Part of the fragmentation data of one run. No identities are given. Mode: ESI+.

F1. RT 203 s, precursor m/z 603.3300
243.0980 999; 342.1657 408; 240.1352 355; 102.0537 321; 315.2037 313; 169.0964 267; 479.2621 179; 311.1703 167; 114.0561 160; 408.2241 160; 314.1726 153; 141.1019 151; 337.1890 141; 386.2425 123; 244.0989 112; 313.1865 98; 343.1719 85; 283.1771 84

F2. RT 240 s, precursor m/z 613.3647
288.1189 999; 270.1073 629; 183.1491 612; 199.0717 400; 217.0812 385; 211.1448 379; 312.1928 360; 387.1877 351; 181.0611 321; 372.2590 195; 242.1141 186; 187.1420 184; 260.1257 180; 129.1001 172; 297.1919 170; 258.1411 163; 131.0823 158; 252.0979 155

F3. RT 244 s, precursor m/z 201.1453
170.0964 999; 171.1036 580; 143.0718 415; 201.1469 306; 157.0878 157; 144.0761 107; 172.1062 62; 158.0933 58

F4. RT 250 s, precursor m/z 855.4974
387.1872 999; 288.1175 976; 855.5004 576; 233.0786 369; 270.1104 277; 388.1915 265; 605.3637 256; 500.2714 253; 217.0784 127; 289.1254 119; 785.4591 117; 605.8560 110; 359.1909 88; 627.3897 81; 627.3477 71; 312.1965 67; 242.1110 66; 606.3696 63

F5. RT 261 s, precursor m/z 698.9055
288.1220 999; 387.1875 668; 270.1085 494; 315.2032 241; 199.0723 182; 217.0806 170; 388.1939 155; 355.0478 134; 333.0663 127; 312.1894 125; 242.1130 123; 289.1257 121; 211.1417 108; 407.2610 97; 183.1524 93; 181.0614 80; 271.1137 77; 500.2695 76

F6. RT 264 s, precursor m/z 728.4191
288.1189 999; 387.1880 804; 229.1542 414; 270.1086 322; 388.1911 202; 500.2720 143; 289.1214 132; 217.0825 84; 199.0711 69; 359.1921 62; 230.1570 60; 342.2390 56; 260.1233 55; 242.1136 49; 271.1133 46; 501.2729 40; 252.0972 25; 389.1968 21

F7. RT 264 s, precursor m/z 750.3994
750.4022 999; 637.3201 98; 638.3199 49; 387.1891 30; 288.1230 25; 732.3825 23; 229.1547 22; 733.3994 20; 706.3502 19; 534.3292 15

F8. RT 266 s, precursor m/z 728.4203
288.1187 999; 387.1877 749; 270.1087 350; 229.1559 336; 289.1199 144; 500.2727 130; 199.0713 99; 388.1888 93; 217.0821 76; 359.1877 69; 288.0761 62; 342.2386 47; 271.1108 44; 242.1152 41; 260.1257 41; 369.1754 40; 230.1624 39; 387.1260 39

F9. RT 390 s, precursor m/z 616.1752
616.1743 999; 557.1609 260; 558.1686 117; 614.1797 64; 539.9991 56; 558.0126 46; 341.1748 36; 393.9655 34

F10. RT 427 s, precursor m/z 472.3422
472.3438 999; 144.1015 151; 184.0765 147; 85.0285 130; 119.0833 116; 131.0844 88; 109.1010 82; 157.1004 75; 93.0683 75; 145.0997 71; 105.0676 69; 95.0848 68; 147.1141 68; 107.0843 58; 159.1150 54; 129.0690 51; 143.0872 49; 79.0515 46

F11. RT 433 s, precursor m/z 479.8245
184.0734 999; 104.1060 179; 125.0001 176; 339.2904 110; 202.0679 93; 185.0743 79; 86.0945 76; 127.0326 70; 98.9851 66

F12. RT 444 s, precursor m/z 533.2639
148.9967 999; 533.2628 789; 385.2718 252; 407.2554 224; 184.0730 195; 531.2452 188; 408.2563 109; 170.9800 106; 386.2714 106; 223.0351 89; 95.0866 84; 167.0058 79; 425.2692 77; 426.2677 77; 387.2796 66; 119.0850 65; 176.9890 62; 93.0682 59

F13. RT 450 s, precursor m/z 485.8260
184.0737 999; 216.0797 118; 185.0741 106; 193.1582 89; 128.0384 81; 127.0192 71; 141.0473 71; 86.0963 60; 125.0007 58; 201.0510 55; 183.0410 54; 155.0104 54; 361.2713 51; 129.0495 50; 203.1785 45; 119.0884 43; 145.1008 38; 216.0584 38

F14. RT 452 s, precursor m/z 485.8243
184.0738 999; 216.0813 134; 193.1566 115; 125.0003 90; 141.0471 78; 185.0756 67; 133.0999 50; 98.9838 49; 127.0183 39; 129.0457 38; 194.1625 35; 128.0426 34; 148.9979 33; 162.1299 32; 104.1052 31; 86.0977 30

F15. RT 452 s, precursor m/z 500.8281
184.0735 999; 244.0753 228; 193.1599 177; 202.0647 87; 185.0794 59; 124.9992 57; 86.0917 32; 461.2668 32; 184.0348 29; 194.1595 28; 127.0327 22; 362.3410 18; 145.1046 18; 203.0625 18; 200.0846 17; 245.0710 16; 288.2338 15; 159.1160 15

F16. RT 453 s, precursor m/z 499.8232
184.0729 999; 193.1593 188; 244.0757 186; 202.0654 93; 124.9999 73; 185.0771 63; 461.2649 49; 245.0767 35; 141.0489 25; 156.0595 24; 341.3046 23; 139.0324 22; 194.1622 22; 127.0326 20; 86.0952 20; 428.3906 16; 145.1009 16; 200.0870 15

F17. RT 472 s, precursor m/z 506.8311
184.0731 999; 104.1069 672; 124.9990 204; 244.0699 82; 86.0975 78; 185.0769 72; 105.1096 50; 181.0240 45; 193.1586 42; 86.0835 32

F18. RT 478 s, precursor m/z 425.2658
425.2668 999; 367.1965 143; 368.1974 85; 131.0013 81; 149.0122 52; 184.0733 50; 167.0275 45; 119.0859 44; 175.0942 42; 221.1194 42; 215.0555 30

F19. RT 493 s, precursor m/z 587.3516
587.3490 999; 184.0717 73; 457.2926 47

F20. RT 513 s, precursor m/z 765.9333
184.0734 999; 274.0923 344; 185.0754 150; 167.0332 110; 186.0772 89; 197.0459 84; 256.0797 73; 244.0740 69; 762.5932 66; 275.0911 60; 292.0999 55; 214.0672 44; 86.0952 37; 763.6031 31; 762.5366 29; 196.0593 26; 215.0504 26

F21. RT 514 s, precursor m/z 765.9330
184.0733 999; 274.0928 330; 185.0767 213; 762.5958 145; 186.0746 92; 167.0318 82; 244.0748 75; 197.0447 61; 292.1003 55; 232.0811 36; 121.0293 34; 256.0824 34; 214.0781 32; 166.0522 30

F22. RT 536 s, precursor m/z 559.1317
559.1308 999; 357.0689 164; 301.0628 151; 299.0624 129; 223.0639 109; 225.0657 105; 287.0070 87; 300.0640 75; 285.0083 60; 356.0656 59; 224.0615 59; 373.0957 59; 225.0466 55; 302.0545 46; 226.0576 46; 355.0611 45; 184.0742 43; 359.0700 41

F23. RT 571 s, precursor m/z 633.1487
633.1490 999; 357.0683 164; 223.0638 88; 356.0720 85; 355.0715 84; 299.0643 65; 300.0597 59; 225.0479 55; 361.0246 47; 301.0602 44; 285.0080 41; 358.0663 37; 287.0087 33; 373.1044 31; 184.0709 31; 431.0860 30; 224.0671 27; 227.0437 25

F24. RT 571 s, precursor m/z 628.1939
355.0699 999; 299.0609 552; 223.0632 472; 356.0677 372; 285.0078 318; 359.0297 286; 357.0698 222; 225.0431 212; 371.1023 203; 300.0609 188; 224.0641 117; 429.0894 115; 281.0522 108; 297.0820 104; 360.0309 98; 372.1004 90; 301.0590 84; 373.0815 79

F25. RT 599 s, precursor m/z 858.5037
184.0733 999; 185.0764 222; 186.0778 119; 717.4866 78; 854.5605 65; 858.5064 63; 855.5646 54; 164.0084 39; 718.4919 33; 124.9995 28; 815.4573 26; 856.5662 18; 120.9650 17; 695.5059 14; 816.4639 13; 187.0804 11; 719.4914 11; 856.4829 11

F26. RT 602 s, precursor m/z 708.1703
708.1691 999; 184.0734 588; 357.0713 95; 358.0651 84; 299.0624 73; 356.0778 72; 361.0290 72; 225.0628 66; 355.0698 65; 567.4849 57; 301.0564 54; 285.0114 50; 226.0470 48; 569.4763 42; 300.0589 40; 73.0467 38; 360.0298 36; 223.0601 34

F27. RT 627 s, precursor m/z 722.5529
722.5556 999; 184.0725 242; 581.4913 225; 582.5020 148; 385.2749 148; 335.2599 65; 585.4748 55; 107.0872 49; 579.5000 45; 359.2696 37

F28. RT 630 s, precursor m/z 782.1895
184.0733 999; 782.1895 439; 185.0771 87; 357.0694 62; 355.0704 45; 778.5366 44; 779.5395 40; 299.0656 33; 356.0712 33; 358.0689 32; 361.0227 30; 223.0608 26; 301.0609 25; 300.0616 21; 359.0257 18; 373.0917 18; 431.0848 17; 224.0631 17

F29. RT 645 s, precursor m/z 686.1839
355.0706 999; 299.0617 693; 223.0645 655; 356.0712 378; 225.0438 237; 300.0649 205; 371.1004 187; 285.0079 179; 224.0630 176; 357.0696 175; 429.0891 155; 359.0316 152; 372.1064 150; 297.0819 121; 281.0506 113; 430.0916 106; 286.0162 101; 301.0623 99

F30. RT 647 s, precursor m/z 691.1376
691.1376 999; 223.0631 122; 357.0685 116; 299.0609 110; 301.0559 84; 300.0562 75; 355.0673 74; 225.0650 72; 184.0733 50; 358.0698 50; 224.0702 46; 356.0744 45; 373.0974 42; 689.5033 42; 371.0938 41; 225.0416 35; 190.9020 27; 430.0877 26

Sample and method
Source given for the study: food metagenome
Mass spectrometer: maXis
Material: food and beverage
Method: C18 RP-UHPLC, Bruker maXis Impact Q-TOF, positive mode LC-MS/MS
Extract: ethanol
Project: Global Foodomics dataset 3500
MassIVE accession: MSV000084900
